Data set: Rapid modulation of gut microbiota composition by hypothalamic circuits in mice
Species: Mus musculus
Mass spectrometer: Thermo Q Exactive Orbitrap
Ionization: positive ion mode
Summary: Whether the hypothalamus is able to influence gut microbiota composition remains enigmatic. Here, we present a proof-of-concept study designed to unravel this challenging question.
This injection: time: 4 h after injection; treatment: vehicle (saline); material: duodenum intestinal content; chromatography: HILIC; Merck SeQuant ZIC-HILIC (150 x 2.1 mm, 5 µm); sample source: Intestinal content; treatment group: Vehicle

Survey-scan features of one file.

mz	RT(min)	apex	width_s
297.1265	7.78	6.6e5	13
159.1132	7.78	5.5e5	10
122.0270	7.78	3.7e5	29
288.1801	7.78	2.2e5	19
506.3239	7.78	2.0e5	19
102.1277	7.78	1.7e5	29
230.1517	7.78	1.4e5	13
185.1647	7.78	1.2e5	23
128.0706	7.78	1.2e5	61
256.1752	7.78	1.0e5	52
201.1232	7.78	9.9e4	32
145.1084	7.78	9.0e4	23
429.2700	7.78	8.7e4	32
178.1225	7.78	8.5e4	39
152.1071	7.78	8.4e4	45
310.1757	7.78	7.1e4	26
127.0502	7.78	6.1e4	65
107.0604	7.78	6.0e4	65
93.0448	7.78	5.9e4	91
131.1178	7.78	5.9e4	58
100.0392	7.78	5.7e4	59
233.1493	7.84	8.2e5	13
222.0971	7.84	5.6e5	13
101.0597	7.84	4.5e5	13
83.0811	7.84	4.2e5	26
204.0865	7.84	4.1e5	19
304.1021	7.84	3.6e5	19
70.0652	7.84	3.3e5	16
394.1794	7.84	2.1e5	13
313.2731	7.84	1.5e5	36
139.0865	7.84	1.2e5	58
119.0896	7.84	1.1e5	46
388.2536	7.84	1.1e5	68
371.3262	7.84	1.0e5	19
169.0970	7.84	8.5e4	68
344.2274	7.84	8.3e4	61
213.1596	7.84	7.9e4	29
155.1179	7.84	7.4e4	52
96.0574	7.84	6.8e4	68
162.0760	7.84	6.0e4	62
